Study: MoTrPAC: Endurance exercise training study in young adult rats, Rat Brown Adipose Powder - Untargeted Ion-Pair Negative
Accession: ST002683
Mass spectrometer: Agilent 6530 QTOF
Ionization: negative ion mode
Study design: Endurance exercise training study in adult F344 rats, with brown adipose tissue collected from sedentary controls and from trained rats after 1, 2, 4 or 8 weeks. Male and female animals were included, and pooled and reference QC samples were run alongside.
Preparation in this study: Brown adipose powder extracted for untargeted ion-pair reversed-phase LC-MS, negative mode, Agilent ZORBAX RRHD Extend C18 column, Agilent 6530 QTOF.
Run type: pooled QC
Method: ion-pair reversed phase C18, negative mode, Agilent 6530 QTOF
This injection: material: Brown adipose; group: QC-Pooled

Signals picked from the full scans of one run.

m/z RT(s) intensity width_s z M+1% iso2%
592.034 796 2.5e3 30 - - -
861.046 796 2.3e3 23 1 67 -
936.237 797 3.5e3 6 1 36 -
467.008 797 2.7e3 28 - - -
660.043 797 2.4e3 13 - - -
622.043 797 2.3e3 10 - - -
595.028 798 4.6e3 52 - - -
914.195 798 4.3e3 8 - - -
835.044 798 3.3e3 22 - - -
847.052 798 3.0e3 17 - - -
576.032 798 2.7e3 31 - - -
569.023 799 6.3e3 44 1 37 -
741.039 799 5.6e3 53 - - -
581.027 799 5.0e3 31 1 58 -
591.026 799 4.8e3 25 - - -
549.020 799 4.5e3 58 - - -
609.029 799 4.4e3 57 - - -
615.026 799 4.2e3 20 - - -
523.010 799 4.2e3 18 - - -
607.028 799 4.1e3 16 - - -
573.023 799 3.7e3 18 - - -
553.024 799 3.4e3 26 - - -
841.047 799 3.2e3 55 - - -
239.067 799 3.0e3 4 - - -
632.031 799 3.0e3 23 - - -
588.023 799 2.9e3 33 - - -
865.055 799 2.5e3 35 - - -
867.046 799 2.4e3 25 - - -
532.016 799 2.3e3 30 - - -
755.042 800 4.5e3 49 - - -
535.022 800 3.7e3 40 - - -
521.009 800 3.5e3 9 - - -
829.054 800 3.1e3 36 - - -
839.045 800 2.5e3 28 - - -
645.029 801 5.3e3 62 - - -
703.037 801 5.0e3 47 - - -
579.026 801 4.2e3 62 - - -
635.025 801 4.2e3 20 - - -
473.010 801 3.9e3 50 - - -
833.043 801 3.4e3 6 1 69 -
477.013 801 3.0e3 8 - - -
869.061 801 3.0e3 50 - - -
652.041 801 2.8e3 9 - - -
437.009 801 2.7e3 7 - - -
851.047 801 2.7e3 30 - - -
638.036 801 2.6e3 23 - - -
584.028 801 2.5e3 15 - - -
881.060 801 2.3e3 35 - - -
615.032 802 5.0e3 32 1 52 94
737.040 802 4.7e3 50 - - -
575.028 802 4.2e3 40 - - -
559.019 802 4.1e3 21 - - -
837.049 802 3.8e3 44 - - -
508.251 802 3.6e3 5 - - -
451.004 802 3.6e3 20 - - -
517.015 802 3.3e3 34 - - -
521.016 802 3.0e3 34 1 45 -
459.008 802 2.7e3 13 - - -
845.055 802 2.6e3 50 - - -
590.025 802 2.4e3 10 - - -
514.021 802 2.3e3 29 - - -
633.030 803 5.6e3 48 - - -
707.036 803 5.1e3 53 - - -
631.025 803 5.1e3 49 - - -
747.043 803 4.8e3 44 - - -
667.027 803 4.5e3 55 - - -
763.038 803 4.3e3 47 - - -
611.034 803 4.2e3 17 - - -
553.013 803 4.0e3 26 - - -
809.044 803 3.9e3 44 - - -
817.046 803 3.8e3 26 - - -
807.041 803 3.5e3 24 - - -
728.039 803 3.1e3 12 - - -
666.039 803 3.0e3 40 - - -
596.033 803 2.7e3 33 - - -
668.039 803 2.5e3 20 - - -
628.039 803 2.4e3 7 - - -
873.054 803 2.3e3 52 - - -
231.943 804 6.3e3 93 - - -
587.019 804 5.8e3 49 - - -
673.035 804 5.1e3 43 - - -
583.027 804 4.7e3 47 - - -
593.028 804 4.2e3 39 - - -
441.002 804 2.9e3 12 - - -
746.042 804 2.6e3 15 - - -
622.030 804 2.5e3 27 - - -
863.061 804 2.4e3 29 - - -
721.039 805 5.4e3 48 - - -
647.029 805 5.1e3 54 - - -
685.038 805 4.7e3 32 - - -
749.044 805 4.2e3 52 - - -
799.048 805 3.8e3 38 - - -
529.012 805 3.7e3 24 1 39 84
541.013 805 3.6e3 28 - - -
513.010 805 3.2e3 30 - - -
831.059 805 2.9e3 25 - - -
684.042 805 2.8e3 23 - - -
644.038 805 2.8e3 31 - - -
676.038 805 2.8e3 47 - - -
847.057 805 2.5e3 10 1 54 -
698.034 805 2.3e3 12 - - -
875.061 805 2.2e3 29 - - -
765.043 806 5.2e3 44 - - -
458.240 806 4.8e3 4 - - -
551.024 806 4.6e3 59 - - -
565.020 806 4.4e3 24 1 52 -
789.039 806 4.2e3 26 - - -
819.047 806 3.8e3 51 - - -
805.048 806 3.8e3 51 - - -
797.050 806 3.7e3 31 - - -
571.018 806 3.7e3 49 - - -
519.015 806 3.4e3 7 - - -
827.047 806 3.2e3 53 - - -
614.029 806 3.1e3 47 - - -
497.014 806 2.5e3 24 - - -
684.239 807 1.1e4 5 1 43 -
769.216 807 9.2e3 5 1 32 -
854.193 807 7.1e3 6 1 30 -
679.035 807 5.8e3 40 1 48 87
892.211 807 5.0e3 7 1 38 -
639.034 807 4.9e3 33 - - -
641.031 807 4.6e3 43 - - -
753.042 807 4.4e3 52 - - -
793.049 807 4.1e3 37 - - -
1024.147 807 4.1e3 5 - - -
1109.124 807 4.0e3 5 - - -
505.009 807 4.0e3 19 - - -
623.025 807 3.9e3 14 - - -
495.011 807 3.6e3 27 - - -
1194.104 807 3.5e3 5 - - -
795.045 807 3.4e3 43 - - -
813.051 807 3.1e3 33 - - -
602.029 807 3.0e3 28 - - -
606.025 807 2.7e3 14 - - -
857.065 807 2.3e3 9 - - -
529.065 807 2.2e3 4 - - -
939.171 808 5.8e3 6 - - -
663.024 808 5.3e3 32 - - -
625.030 808 4.7e3 47 - - -
719.041 808 4.6e3 26 1 67 -
785.046 808 4.5e3 42 1 45 -
555.353 808 4.0e3 5 - - -
710.041 808 3.9e3 46 - - -
509.009 808 3.4e3 19 - - -
475.009 808 3.2e3 10 - - -
543.017 808 3.1e3 18 - - -
843.052 808 3.0e3 50 1 71 -
594.029 808 2.9e3 19 - - -
610.035 808 2.6e3 43 - - -
855.058 808 2.5e3 32 - - -
600.016 808 2.5e3 10 - - -
770.043 808 2.4e3 8 - - -
762.047 808 2.4e3 42 - - -
316.921 809 9.6e3 91 - - -
723.038 809 5.7e3 47 - - -
689.036 809 5.1e3 50 - - -
627.027 809 4.8e3 52 1 53 104
653.035 809 4.6e3 34 1 67 104
735.042 809 4.2e3 51 - - -
823.048 809 4.0e3 43 - - -
815.051 809 3.4e3 28 - - -
670.036 809 3.2e3 44 - - -
849.055 809 3.0e3 48 - - -
539.014 809 3.0e3 21 - - -
853.055 809 2.7e3 43 - - -
585.328 809 2.7e3 6 - - -
700.039 809 2.3e3 21 - - -
619.023 810 6.6e3 46 1 40 -
683.033 810 6.1e3 45 - - -
677.032 810 5.6e3 52 1 60 -
711.033 810 5.4e3 46 - - -
691.036 810 5.3e3 41 1 61 102
725.036 810 5.1e3 47 - - -
771.044 810 4.8e3 35 - - -
599.021 810 4.7e3 52 - - -
623.018 810 4.6e3 15 - - -
783.053 810 4.3e3 44 - - -
833.056 810 3.1e3 20 - - -
851.055 810 3.0e3 17 - - -
825.050 810 3.0e3 51 - - -
660.037 810 3.0e3 24 - - -
640.037 810 2.9e3 41 - - -
720.039 810 2.8e3 26 - - -
503.005 810 2.8e3 19 - - -
672.045 810 2.8e3 34 - - -
644.030 810 2.5e3 7 - - -
859.064 810 2.3e3 15 - - -
695.031 811 6.5e3 51 - - -
601.026 811 6.4e3 43 - - -
715.037 811 5.8e3 40 - - -
611.024 811 4.8e3 25 - - -
603.021 811 4.3e3 29 1 47 -
803.049 811 3.9e3 29 - - -
801.047 811 3.7e3 48 - - -
652.029 811 3.6e3 45 - - -
742.044 811 3.5e3 48 - - -
835.053 811 3.3e3 28 - - -
674.038 811 2.9e3 48 - - -
598.034 811 2.9e3 44 - - -
578.034 811 2.8e3 45 - - -
